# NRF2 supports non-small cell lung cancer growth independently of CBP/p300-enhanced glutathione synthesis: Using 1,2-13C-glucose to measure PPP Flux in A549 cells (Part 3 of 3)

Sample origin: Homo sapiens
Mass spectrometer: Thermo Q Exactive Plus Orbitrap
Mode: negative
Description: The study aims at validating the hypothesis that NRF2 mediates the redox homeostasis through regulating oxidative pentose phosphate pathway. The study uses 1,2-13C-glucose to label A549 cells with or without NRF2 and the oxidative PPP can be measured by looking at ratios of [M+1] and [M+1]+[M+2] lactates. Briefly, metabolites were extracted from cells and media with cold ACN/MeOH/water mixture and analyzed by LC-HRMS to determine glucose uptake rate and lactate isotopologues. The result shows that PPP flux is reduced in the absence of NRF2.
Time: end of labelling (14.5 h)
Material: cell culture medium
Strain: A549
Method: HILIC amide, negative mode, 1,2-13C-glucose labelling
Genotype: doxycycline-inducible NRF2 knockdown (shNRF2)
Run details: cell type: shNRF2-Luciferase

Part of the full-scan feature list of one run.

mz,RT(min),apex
357.239,2.18,1.4e5
259.050,2.18,1.3e5
157.050,2.18,1.1e5
242.176,2.18,1.1e5
150.889,2.18,9.4e4
309.171,2.18,8.9e4
208.072,2.18,8.8e4
243.087,2.18,8.0e4
174.828,2.18,7.9e4
196.909,2.18,7.2e4
201.076,2.18,7.2e4
196.903,2.19,1.8e5
126.904,2.19,1.7e5
61.019,2.19,1.4e5
144.040,2.19,1.2e5
223.020,2.19,1.0e5
266.804,2.19,8.8e4
362.980,2.19,8.2e4
125.034,2.19,7.3e4
119.034,2.19,1.4e6
243.160,2.19,1.5e5
213.879,2.19,1.3e5
311.039,2.19,1.1e5
255.822,2.19,1.0e5
121.051,2.19,9.3e4
191.049,2.19,8.8e4
248.846,2.19,4.8e5
257.819,2.19,1.1e5
98.024,2.20,8.3e5
125.899,2.20,1.5e5
294.982,2.20,1.1e5
225.926,2.20,1.0e5
169.876,2.21,3.1e5
161.913,2.21,1.6e5
140.985,2.21,2.5e5
117.927,2.22,4.3e5
156.000,2.22,2.6e5
116.933,2.22,2.2e5
351.221,2.22,7.7e4
130.991,2.23,1.6e6
146.907,2.23,1.3e5
196.852,2.23,7.8e4
125.899,2.24,1.1e5
268.094,2.24,7.1e4
120.055,2.24,7.0e4
119.034,2.24,1.6e6
134.893,2.24,1.5e6
130.991,2.24,1.3e6
98.023,2.24,1.0e6
337.906,2.24,4.8e5
129.990,2.24,1.4e5
253.217,2.24,9.9e4
194.855,2.24,9.4e4
113.060,2.24,7.2e4
392.846,2.25,1.1e5
119.016,2.26,9.6e5
257.239,2.26,8.1e4
253.074,2.26,9.3e4
249.100,2.27,4.3e5
100.003,2.27,8.2e4
134.893,2.28,8.9e5
339.904,2.29,2.3e5
240.036,2.29,1.1e5
119.034,2.30,1.6e6
390.847,2.30,7.7e4
127.050,2.31,9.5e4
417.213,2.31,7.7e4
248.846,2.31,4.3e5
346.260,2.31,8.4e4
146.907,2.32,1.7e5
142.040,2.32,7.8e4
125.899,2.33,1.1e5
140.985,2.33,3.2e5
383.881,2.33,1.9e5
135.970,2.34,8.5e5
122.035,2.34,9.8e4
281.983,2.34,7.2e4
91.029,2.34,8.4e5
249.100,2.34,4.2e5
381.881,2.34,1.9e5
106.040,2.36,2.5e5
135.030,2.36,7.5e4
112.050,2.37,5.5e5
119.016,2.37,9.2e5
216.981,2.37,2.3e5
82.040,2.37,1.3e5
135.970,2.38,9.0e5
60.014,2.38,1.0e5
130.991,2.38,1.1e6
127.000,2.38,9.5e5
248.846,2.38,3.9e5
119.034,2.38,1.7e6
129.091,2.38,3.5e5
115.075,2.38,3.5e5
187.116,2.39,2.8e5
115.039,2.39,4.8e5
248.948,2.39,7.3e4
112.984,2.40,6.4e5
119.034,2.40,1.8e6
222.090,2.40,2.6e5
209.948,2.40,1.7e5
94.924,2.40,1.4e5
205.159,2.40,7.1e4
249.109,2.41,7.8e4
130.991,2.42,1.1e6
143.063,2.42,8.7e4
119.016,2.43,9.8e5
169.876,2.43,3.1e5
146.907,2.43,1.7e5
134.864,2.43,1.6e5
125.899,2.43,1.2e5
148.905,2.43,7.1e4
119.034,2.44,1.6e6
101.023,2.44,1.0e6
130.991,2.45,1.2e6
249.100,2.46,3.6e5
62.003,2.46,1.6e5
298.060,2.46,8.8e4
61.020,2.47,1.2e5
135.970,2.47,8.8e5
330.032,2.47,4.2e5
137.009,2.47,9.4e4
173.045,2.48,1.1e5
526.165,2.48,8.4e4
102.026,2.49,7.5e4
248.846,2.50,3.3e5
169.876,2.50,2.7e5
226.083,2.50,1.3e5
101.023,2.51,1.6e6
187.060,2.51,2.8e5
119.016,2.52,1.1e6
135.970,2.53,8.1e5
130.991,2.53,1.3e6
169.833,2.53,7.6e5
167.836,2.53,7.5e5
136.891,2.53,6.8e5
98.023,2.53,6.7e5
171.831,2.53,3.6e5
249.100,2.53,3.2e5
92.927,2.53,3.1e5
130.956,2.53,3.1e5
209.948,2.53,3.0e5
135.894,2.53,2.9e5
175.000,2.53,1.5e5
132.953,2.53,1.4e5
125.899,2.53,1.4e5
94.924,2.53,1.3e5
103.972,2.53,9.0e4
137.891,2.53,8.5e4
288.909,2.54,1.2e5
471.943,2.55,8.1e4
173.081,2.57,8.1e4
248.846,2.57,3.2e5
286.912,2.58,2.5e5
157.036,2.58,9.3e5
101.023,2.58,7.3e5
220.032,2.58,1.2e5
114.030,2.58,8.0e4
97.003,2.59,7.1e4
135.970,2.59,7.6e5
242.043,2.59,5.0e5
357.061,2.59,2.0e5
125.899,2.59,1.1e5
229.144,2.59,7.7e4
179.046,2.60,1.2e5
217.020,2.60,2.6e5
135.970,2.62,7.3e5
173.045,2.62,9.8e4
121.049,2.62,9.6e4
95.980,2.62,8.3e4
248.948,2.62,7.6e4
181.071,2.62,2.2e5
60.019,2.63,2.1e5
125.899,2.63,1.1e5
130.991,2.64,8.8e5
249.100,2.64,3.1e5
60.031,2.64,1.6e5
136.060,2.64,4.9e5
133.049,2.64,1.2e5
135.056,2.64,7.1e4
127.947,2.64,7.0e4
300.181,2.65,2.7e5
60.019,2.65,2.2e5
187.060,2.65,1.2e5
135.970,2.66,7.6e5
116.971,2.67,1.2e5
130.991,2.67,8.8e5
216.070,2.67,8.0e4
171.077,2.68,1.3e5
119.016,2.68,1.1e6
248.846,2.68,2.9e5
101.060,2.69,1.9e5
61.971,2.69,1.8e5
325.089,2.70,5.9e5
298.070,2.70,2.6e5
125.899,2.70,1.1e5
151.025,2.70,9.0e5
215.067,2.70,8.3e5
103.039,2.70,3.3e5
214.021,2.71,1.4e5
125.899,2.71,1.1e5
169.833,2.72,3.5e5
167.836,2.72,3.1e5
171.831,2.72,1.7e5
116.971,2.72,1.3e5
300.067,2.72,1.1e5
130.991,2.73,8.2e5
249.100,2.73,2.9e5
124.000,2.73,3.1e5
189.040,2.73,1.3e5
137.985,2.74,9.0e4
172.097,2.75,2.0e5
135.970,2.76,7.1e5
116.933,2.76,2.6e5
119.016,2.77,1.1e6
140.985,2.78,5.0e5
328.071,2.78,1.2e5
225.113,2.78,3.3e5
142.974,2.78,1.7e5
144.922,2.78,1.1e5
202.987,2.79,1.3e6
248.846,2.79,2.8e5
165.021,2.79,1.7e5
91.002,2.79,1.4e5
251.059,2.79,8.1e4
112.984,2.79,6.0e5
100.932,2.79,3.3e5
188.971,2.79,3.0e5
187.009,2.79,1.3e5
103.039,2.79,3.0e5
125.899,2.79,1.3e5
147.962,2.79,7.9e4
95.975,2.80,8.8e4
119.016,2.81,1.1e6
130.991,2.81,7.5e5
116.971,2.81,1.3e5
249.101,2.82,2.8e5
248.842,2.82,1.5e5
134.063,2.82,3.3e5
133.060,2.83,9.3e5
132.057,2.83,1.1e6
91.049,2.83,7.6e5
220.045,2.83,1.1e5
105.045,2.83,7.4e4
135.970,2.84,6.6e5
130.050,2.84,2.9e5
88.039,2.84,2.3e5
110.035,2.84,1.4e5
90.046,2.84,1.2e5
116.034,2.84,9.0e4
309.033,2.84,7.7e4
117.927,2.84,4.9e5
129.029,2.84,1.9e5
125.899,2.84,1.4e5
99.007,2.84,1.3e5
217.070,2.84,9.4e4
62.003,2.85,2.0e5
135.970,2.85,6.9e5
116.933,2.85,2.4e5
62.020,2.85,1.8e5
86.023,2.85,1.0e5
61.019,2.86,2.0e5
148.905,2.86,8.5e4
116.933,2.87,2.1e5
125.899,2.87,1.3e5
116.971,2.88,8.2e4
125.899,2.89,1.3e5
144.029,2.90,2.5e5
171.027,2.90,3.2e5
116.971,2.90,1.0e5
174.001,2.90,1.6e5
117.927,2.91,5.8e5
125.899,2.91,1.4e5
187.041,2.91,1.0e5
119.016,2.92,1.2e6
201.037,2.92,1.7e5
203.044,2.92,1.3e5
248.994,2.92,7.1e4
116.933,2.92,2.1e5
146.982,2.92,9.2e4
215.128,2.93,1.1e5
125.899,2.93,1.3e5
189.048,2.93,9.1e4
119.016,2.94,1.2e6
218.103,2.94,5.4e5
92.033,2.94,2.3e5
281.099,2.94,2.0e5
262.989,2.94,1.2e5
90.026,2.95,9.7e5
135.970,2.95,6.1e5
136.990,2.95,2.1e5
129.018,2.95,7.9e4
60.019,2.95,2.6e5
249.099,2.95,2.5e5
60.031,2.95,1.5e5
89.050,2.95,1.4e5
248.850,2.95,1.1e5
91.057,2.95,7.2e4
183.015,2.96,2.7e5
134.046,2.96,2.0e5
145.050,2.96,1.7e5
247.013,2.96,1.5e5
173.953,2.96,7.9e4
119.016,2.96,1.2e6
317.124,2.96,1.2e5
126.018,2.96,8.4e4
289.102,2.96,7.9e5
333.091,2.96,2.8e5
327.086,2.97,1.1e5
171.946,2.98,2.2e5
369.097,2.98,9.4e4
125.899,2.98,1.5e5
142.040,2.99,8.2e4
307.112,2.99,4.7e5
248.845,2.99,2.6e5
116.933,2.99,2.3e5
146.907,2.99,2.1e5
249.103,3.00,1.7e5
89.051,3.00,7.7e4
90.026,3.00,7.2e5
173.033,3.01,1.4e5
249.099,3.02,2.6e5
89.050,3.02,1.2e5
273.883,3.02,1.2e5
141.022,3.02,8.2e4
135.970,3.02,6.6e5
130.991,3.02,6.2e5
61.019,3.02,1.8e5
99.019,3.02,8.5e4
176.008,3.02,7.8e4
116.971,3.02,1.0e5
156.048,3.03,1.9e5
202.997,3.03,7.4e4
159.058,3.03,4.3e5
157.051,3.03,2.6e5
158.054,3.03,1.0e5
154.041,3.03,8.6e4
162.939,3.04,7.8e4
134.046,3.05,1.8e5
190.883,3.05,1.3e5
350.860,3.05,7.2e4
141.070,3.05,7.1e4
125.899,3.05,1.7e5
99.924,3.05,1.1e5
203.990,3.06,8.8e4
144.066,3.06,1.8e5
148.969,3.06,1.2e5
121.040,3.08,2.5e5
110.024,3.08,7.2e4
248.845,3.09,2.4e5
249.104,3.09,1.6e5
433.068,3.09,1.3e5
269.212,3.09,9.9e4
341.084,3.09,1.1e5
129.018,3.10,9.8e4
243.062,3.10,1.6e5
102.018,3.10,9.4e4
125.899,3.11,1.4e5
89.050,3.11,7.2e4
135.970,3.11,6.4e5
89.940,3.11,7.2e4
88.003,3.12,1.8e5
151.060,3.12,1.5e5
201.113,3.12,1.7e5
95.024,3.12,1.1e5
119.016,3.13,1.3e6
249.099,3.13,2.5e5
139.025,3.13,1.2e5
182.031,3.13,1.5e6
146.045,3.13,9.9e4
283.078,3.13,9.0e4
216.030,3.13,8.8e4
141.070,3.13,7.1e4
117.927,3.14,8.0e5
128.034,3.14,2.1e5
164.071,3.14,9.3e5
171.065,3.14,4.0e5
127.075,3.14,1.1e5
200.986,3.14,1.1e5
125.899,3.15,1.5e5
187.097,3.16,1.7e5
165.074,3.16,1.1e5
127.025,3.16,1.0e5
248.994,3.16,7.4e4
129.018,3.16,8.3e4
255.196,3.16,7.7e4
92.033,3.16,7.2e4
302.055,3.16,1.6e5
96.968,3.16,1.1e5
212.090,3.17,2.0e5
125.899,3.17,1.6e5
288.077,3.17,1.2e5
200.056,3.17,1.3e5
173.045,3.17,1.2e5
141.019,3.18,1.7e5
192.883,3.18,1.2e5
131.090,3.18,3.1e5
305.023,3.18,7.4e4
248.847,3.19,2.2e5
125.899,3.19,1.5e5
